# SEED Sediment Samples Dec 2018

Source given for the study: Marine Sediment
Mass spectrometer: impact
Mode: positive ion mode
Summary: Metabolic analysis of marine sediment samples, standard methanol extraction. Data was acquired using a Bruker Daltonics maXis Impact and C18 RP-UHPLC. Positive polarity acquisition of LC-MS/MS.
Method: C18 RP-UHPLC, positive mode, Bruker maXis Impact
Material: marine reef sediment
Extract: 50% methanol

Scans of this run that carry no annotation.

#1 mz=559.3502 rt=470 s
+++ (over 33%): 559.3495 | + (up to 8%): 307.2664

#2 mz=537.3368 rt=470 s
+++ (over 33%): 537.3363 | + (up to 8%): 133.0868; 307.2661

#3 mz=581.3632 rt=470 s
+++ (over 33%): 581.3625 | + (up to 8%): 307.2625; 515.3218; 515.8245; 516.3254; 579.3569

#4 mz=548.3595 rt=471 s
+++ (over 33%): 515.3230; 515.8237 | ++ (8 to 33%): 307.2657; 516.3254; 516.8265; 545.4062 | + (up to 8%): 95.0849; 109.1032; 133.0882; 308.2682

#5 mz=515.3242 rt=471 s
+++ (over 33%): 515.3226 | + (up to 8%): 89.0609; 95.0871; 133.0878; 307.2649; 308.2697

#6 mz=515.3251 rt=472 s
+++ (over 33%): 515.3246 | + (up to 8%): 307.2664

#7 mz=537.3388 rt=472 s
+++ (over 33%): 537.3378 | + (up to 8%): 200.9540; 307.2667

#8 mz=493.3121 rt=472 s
+++ (over 33%): 493.3114 | + (up to 8%): 81.0707; 89.0623; 109.1015; 133.0887; 307.2660

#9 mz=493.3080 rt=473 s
+++ (over 33%): 493.3076 | + (up to 8%): 307.2633

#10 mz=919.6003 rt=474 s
+++ (over 33%): 919.5999

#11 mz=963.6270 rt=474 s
+++ (over 33%): 963.6274 | + (up to 8%): 307.2617; 961.6058

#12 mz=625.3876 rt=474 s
+++ (over 33%): 622.0306 | ++ (8 to 33%): 540.0090; 623.0339; 625.3874 | + (up to 8%): 393.9707; 455.9914; 475.9975; 477.9900; 541.0096; 558.0181

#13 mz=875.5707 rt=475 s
+++ (over 33%): 875.5704

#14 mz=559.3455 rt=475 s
+++ (over 33%): 559.3447 | + (up to 8%): 307.2625

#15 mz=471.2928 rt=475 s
+++ (over 33%): 471.2925 | ++ (8 to 33%): 200.9522 | + (up to 8%): 128.9510; 307.2629

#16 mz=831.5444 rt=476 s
+++ (over 33%): 831.5444

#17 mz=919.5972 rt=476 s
+++ (over 33%): 919.5964 | + (up to 8%): 158.9644; 216.9239; 226.9516; 304.2603; 644.0069; 787.5198; 788.5207; 831.5483; 917.5733

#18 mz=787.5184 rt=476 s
+++ (over 33%): 787.5186

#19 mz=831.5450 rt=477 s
+++ (over 33%): 831.5443

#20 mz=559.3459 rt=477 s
+++ (over 33%): 559.3462 | + (up to 8%): 80.9510; 128.9513; 158.9624; 216.9206; 226.9512; 307.2596; 493.3049; 493.8055; 494.8101

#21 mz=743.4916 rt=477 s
+++ (over 33%): 743.4922

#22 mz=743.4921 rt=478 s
+++ (over 33%): 743.4924

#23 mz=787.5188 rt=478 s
+++ (over 33%): 787.5185

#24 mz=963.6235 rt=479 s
+++ (over 33%): 963.6236

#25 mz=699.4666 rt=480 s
+++ (over 33%): 699.4670

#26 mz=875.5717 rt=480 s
+++ (over 33%): 875.5718

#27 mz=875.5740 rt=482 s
+++ (over 33%): 875.5730

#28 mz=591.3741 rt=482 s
+++ (over 33%): 591.3741 | ++ (8 to 33%): 307.2632 | + (up to 8%): 95.0833; 109.1015; 123.1178; 177.1121; 190.9238; 283.2633; 308.2726; 589.4271

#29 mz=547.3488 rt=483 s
+++ (over 33%): 547.3480 | + (up to 8%): 283.2643; 284.2688; 307.2652; 308.2678

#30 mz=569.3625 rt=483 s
+++ (over 33%): 567.3904 | ++ (8 to 33%): 569.3620

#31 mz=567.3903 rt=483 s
+++ (over 33%): 567.3905 | + (up to 8%): 90.9766; 158.9657; 226.9524; 283.2625; 287.1497

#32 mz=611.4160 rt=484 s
+++ (over 33%): 611.4170 | ++ (8 to 33%): 200.9538; 547.3444 | + (up to 8%): 64.9810; 158.9624; 525.3391; 547.8515

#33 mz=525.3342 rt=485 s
+++ (over 33%): 523.3625; 525.3338 | + (up to 8%): 283.2631; 284.2693

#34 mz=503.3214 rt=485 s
+++ (over 33%): 503.3204 | + (up to 8%): 283.2632; 284.2682

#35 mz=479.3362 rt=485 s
+++ (over 33%): 479.3356 | ++ (8 to 33%): 283.2638 | + (up to 8%): 123.1153; 133.0865; 177.1134; 284.2688

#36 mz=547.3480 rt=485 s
+++ (over 33%): 547.3441 | ++ (8 to 33%): 481.3048 | + (up to 8%): 128.9532; 158.9641; 216.9222; 283.2574; 481.8111

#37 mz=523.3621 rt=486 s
+++ (over 33%): 523.3631 | ++ (8 to 33%): 283.2655 | + (up to 8%): 284.2632; 521.3713

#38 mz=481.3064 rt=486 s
+++ (over 33%): 481.3055 | + (up to 8%): 283.2626; 284.2695; 479.3341

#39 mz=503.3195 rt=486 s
+++ (over 33%): 503.3188 | + (up to 8%): 158.9682; 283.2624; 284.2695; 377.2238; 501.3174; 501.3723

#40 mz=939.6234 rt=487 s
+++ (over 33%): 939.6224 | + (up to 8%): 283.2632

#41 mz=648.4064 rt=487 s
+++ (over 33%): 648.4058 | ++ (8 to 33%): 307.2632 | + (up to 8%): 177.1119; 200.9484; 308.2655; 309.2779; 311.2986; 613.8713; 627.0516; 646.3888

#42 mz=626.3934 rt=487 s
+++ (over 33%): 626.3923 | ++ (8 to 33%): 623.0334 | + (up to 8%): 309.2781; 476.9956; 478.9953; 540.0062; 541.0112; 559.0204; 622.0255; 624.0360

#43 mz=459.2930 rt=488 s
+++ (over 33%): 459.2923 | + (up to 8%): 218.0982; 283.2622

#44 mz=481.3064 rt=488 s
+++ (over 33%): 479.3344; 481.3059 | + (up to 8%): 90.9752; 206.8878; 216.9184; 283.2625

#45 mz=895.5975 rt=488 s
+++ (over 33%): 895.5965

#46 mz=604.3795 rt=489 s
+++ (over 33%): 604.3792 | + (up to 8%): 133.0863; 200.9515; 307.2650; 309.2773; 310.2824

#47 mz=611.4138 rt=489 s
+++ (over 33%): 611.4132 | ++ (8 to 33%): 582.3666; 582.8685 | + (up to 8%): 200.9532; 336.9260; 583.3702; 583.8748; 609.4124

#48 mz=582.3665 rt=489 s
+++ (over 33%): 582.3663 | + (up to 8%): 309.2790; 310.2837

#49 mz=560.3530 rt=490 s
+++ (over 33%): 560.3525 | + (up to 8%): 309.2789; 310.2801

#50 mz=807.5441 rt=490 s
+++ (over 33%): 807.5444

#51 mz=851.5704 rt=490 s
+++ (over 33%): 851.5703 | + (up to 8%): 226.9519

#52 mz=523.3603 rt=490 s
+++ (over 33%): 523.3606 | ++ (8 to 33%): 309.2786 | + (up to 8%): 133.0963; 177.1093; 243.1215; 310.2810; 393.2098; 437.2331; 489.3195; 521.3210

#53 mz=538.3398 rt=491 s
+++ (over 33%): 538.3392 | + (up to 8%): 309.2782; 310.2834

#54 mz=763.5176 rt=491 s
+++ (over 33%): 763.5175

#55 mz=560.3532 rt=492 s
+++ (over 33%): 560.3522 | + (up to 8%): 158.9608; 309.2775; 311.2959; 558.3399; 558.8431

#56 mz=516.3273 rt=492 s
+++ (over 33%): 516.3260 | + (up to 8%): 309.2785; 310.2802

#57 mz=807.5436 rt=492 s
+++ (over 33%): 807.5433 | + (up to 8%): 200.9513; 226.9498; 311.2912; 336.9289; 764.4774; 774.4789; 774.9834; 804.5038; 805.5216

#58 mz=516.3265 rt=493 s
+++ (over 33%): 516.3260 | + (up to 8%): 309.2772; 310.2791

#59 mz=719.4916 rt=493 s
+++ (over 33%): 719.4915

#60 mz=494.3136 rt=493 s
+++ (over 33%): 494.3133 | + (up to 8%): 309.2790; 310.2850
